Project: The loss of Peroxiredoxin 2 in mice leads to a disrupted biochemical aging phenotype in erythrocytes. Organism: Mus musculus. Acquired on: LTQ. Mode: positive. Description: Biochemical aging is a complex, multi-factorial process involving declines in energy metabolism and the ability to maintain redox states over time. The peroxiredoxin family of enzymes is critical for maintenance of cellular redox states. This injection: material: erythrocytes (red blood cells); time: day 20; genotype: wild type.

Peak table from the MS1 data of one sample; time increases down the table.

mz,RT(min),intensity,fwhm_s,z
376.2,5.93,1.6e4,4,-
637.9,5.93,9.5e3,6,-
294.1,5.93,8.2e3,4,-
119.0,5.93,8.1e3,4,-
448.4,5.93,7.5e3,8,-
134.2,5.93,6.4e3,4,-
716.3,5.93,4.7e4,3,1
643.2,5.93,2.2e4,4,-
192.2,5.93,1.3e4,3,-
542.2,5.93,1.2e4,4,-
447.5,5.93,1.2e4,2,-
131.2,5.93,1.1e4,3,-
283.3,5.93,1.0e4,5,-
929.7,5.93,8.4e3,5,-
608.4,5.93,7.2e3,4,-
796.5,5.94,2.6e4,2,-
956.1,5.94,1.5e4,4,-
194.3,5.94,1.3e4,3,-
302.2,5.94,1.1e4,4,-
851.3,5.94,1.1e4,2,1
903.9,5.94,9.5e3,5,-
519.4,5.94,9.1e3,3,-
877.5,5.94,9.1e3,4,-
238.2,5.94,6.9e3,4,-
746.4,5.94,6.7e3,2,-
249.2,5.94,6.4e3,3,-
180.2,5.95,4.2e4,4,-
195.0,5.95,3.1e4,7,-
361.4,5.95,2.3e4,5,-
331.2,5.95,1.6e4,4,-
262.1,5.95,1.5e4,4,-
366.1,5.95,1.4e4,2,-
319.2,5.95,1.3e4,6,-
295.2,5.95,1.3e4,3,-
358.3,5.95,1.3e4,4,-
227.1,5.95,1.3e4,4,-
213.1,5.95,1.2e4,5,-
850.3,5.95,1.1e4,3,-
772.7,5.95,1.1e4,6,-
444.3,5.95,1.1e4,6,-
839.9,5.95,1.0e4,3,-
856.5,5.95,7.3e3,5,-
875.5,5.95,6.7e3,4,-
402.4,5.95,2.9e4,6,-
209.1,5.95,2.4e4,4,-
207.2,5.95,2.2e4,4,-
477.9,5.95,2.2e4,4,-
367.4,5.95,2.1e4,6,-
306.4,5.95,2.0e4,2,-
164.2,5.95,1.9e4,3,-
218.1,5.95,1.8e4,6,-
842.4,5.95,1.6e4,2,1
104.2,5.95,1.5e4,3,-
231.1,5.95,1.4e4,4,-
157.2,5.95,1.3e4,3,-
956.4,5.95,1.2e4,2,-
132.2,5.95,1.2e4,3,-
463.6,5.95,1.1e4,2,-
190.2,5.95,1.1e4,14,-
613.7,5.95,1.0e4,6,-
258.3,5.95,1.0e4,6,-
211.1,5.95,1.0e4,3,-
839.5,5.95,9.8e3,3,-
472.3,5.95,9.5e3,3,-
887.5,5.95,9.3e3,3,-
145.1,5.95,7.4e3,3,-
928.7,5.95,7.1e3,4,-
116.2,5.95,6.2e3,3,-
701.4,5.96,4.3e4,4,-
383.4,5.96,3.7e4,8,-
234.1,5.96,3.5e4,3,-
217.1,5.96,2.5e4,3,-
723.4,5.96,2.2e4,3,1
337.1,5.96,1.4e4,6,-
896.6,5.96,1.4e4,6,-
346.2,5.96,1.4e4,3,-
246.2,5.96,1.3e4,3,-
312.3,5.96,1.3e4,6,-
321.3,5.96,1.2e4,2,-
236.2,5.96,1.2e4,3,-
274.2,5.96,1.1e4,4,-
243.3,5.96,9.4e3,4,-
859.8,5.96,6.7e3,5,-
149.0,5.97,3.6e4,10,-
435.8,5.97,3.3e4,3,-
175.1,5.97,2.5e4,5,-
186.2,5.97,2.3e4,11,-
184.2,5.97,1.7e4,5,-
239.2,5.97,1.7e4,3,-
703.6,5.97,1.6e4,5,-
425.4,5.97,1.5e4,3,-
437.1,5.97,1.3e4,2,-
158.2,5.97,1.1e4,4,-
862.5,5.97,9.2e3,5,1
143.2,5.97,8.2e3,5,-
333.2,5.97,7.7e3,4,-
530.5,5.97,7.4e3,4,-
925.7,5.97,3.5e4,3,-
662.5,5.97,2.8e4,3,-
255.2,5.97,2.1e4,3,-
638.4,5.97,1.8e4,1,-
374.3,5.97,1.8e4,3,-
509.3,5.97,1.5e4,3,-
216.1,5.97,1.4e4,3,-
343.4,5.97,1.3e4,3,-
259.2,5.97,1.1e4,5,-
440.1,5.98,6.2e4,2,-
523.5,5.98,3.7e4,3,-
663.5,5.98,3.1e4,2,-
268.2,5.98,2.9e4,4,-
878.5,5.98,2.1e4,2,-
764.4,5.98,2.1e4,2,-
179.2,5.98,1.8e4,5,-
718.5,5.98,1.7e4,4,-
730.8,5.98,1.7e4,2,-
656.9,5.98,1.2e4,2,-
705.4,5.99,5.3e4,3,-
468.0,5.99,4.1e4,5,-
548.1,5.99,2.9e4,2,-
439.3,5.99,2.7e4,8,-
860.4,5.99,2.6e4,2,-
525.1,5.99,2.6e4,4,-
823.3,5.99,2.2e4,4,-
728.5,5.99,1.4e4,2,-
674.2,5.99,9.1e3,1,-
621.9,6.00,2.8e4,3,-
591.5,6.00,2.7e4,2,-
479.1,6.00,2.6e4,2,-
877.0,6.00,2.6e4,4,-
625.7,6.00,2.5e4,2,-
507.5,6.00,2.3e4,3,-
288.2,6.00,2.0e4,3,-
431.3,6.00,2.0e4,5,-
620.3,6.00,1.5e4,4,-
888.2,6.00,1.3e4,2,-
634.1,6.00,1.1e4,4,-
958.7,6.00,8.2e3,2,-
524.6,6.00,5.4e4,4,-
820.7,6.00,5.1e4,3,1
824.4,6.00,4.4e4,2,-
831.9,6.00,4.3e4,3,-
817.6,6.00,3.9e4,7,-
702.5,6.00,3.6e4,5,-
517.0,6.00,2.3e4,2,-
494.0,6.00,2.1e4,2,-
637.3,6.00,2.0e4,3,-
955.4,6.00,1.6e4,7,-
689.2,6.00,1.5e4,7,-
693.6,6.00,1.2e4,4,-
584.0,6.00,1.1e4,2,-
666.4,6.00,1.0e4,7,-
518.5,6.00,8.9e3,2,-
818.7,6.01,4.1e4,3,-
706.5,6.01,3.7e4,3,-
984.6,6.01,3.5e4,2,-
498.2,6.01,3.1e4,4,-
383.5,6.01,2.9e4,1,-
754.3,6.01,2.1e4,3,-
690.5,6.01,1.7e4,5,-
602.1,6.01,1.6e4,2,-
904.3,6.01,1.6e4,3,-
480.2,6.01,1.4e4,4,-
708.6,6.01,9.6e3,5,-
890.7,6.01,7.8e3,3,-
821.3,6.02,4.7e4,4,-
793.3,6.02,3.4e4,2,-
873.4,6.02,3.1e4,3,1
755.7,6.02,2.9e4,2,-
859.3,6.02,1.1e4,6,-
849.1,6.02,9.9e3,2,-
528.7,6.02,3.7e4,2,1
503.3,6.02,2.5e4,2,-
887.4,6.02,1.0e4,3,-
399.4,6.03,3.4e4,2,-
364.4,6.04,4.8e4,3,-
903.3,6.04,1.1e4,2,-
351.2,6.04,7.7e3,2,-
438.0,6.04,2.3e4,4,-
822.4,6.04,2.1e4,7,-
764.4,6.04,1.8e4,3,-
509.8,6.04,1.7e4,3,-
739.6,6.04,1.5e4,3,-
854.0,6.04,1.4e4,2,-
750.8,6.04,1.3e4,3,-
348.3,6.04,1.2e4,7,-
248.1,6.04,7.2e3,4,-
449.9,6.05,3.1e4,7,-
833.3,6.05,2.4e4,5,-
756.3,6.05,1.6e4,6,-
870.1,6.05,1.5e4,5,-
154.2,6.05,1.0e4,2,-
741.6,6.06,3.1e4,3,-
722.5,6.06,2.3e4,5,1
797.7,6.06,1.7e4,3,-
373.2,6.06,1.6e4,2,-
984.2,6.06,1.4e4,3,-
529.4,6.06,1.3e4,5,-
732.5,6.06,1.3e4,4,-
274.1,6.06,1.2e4,4,-
242.3,6.06,1.0e4,4,-
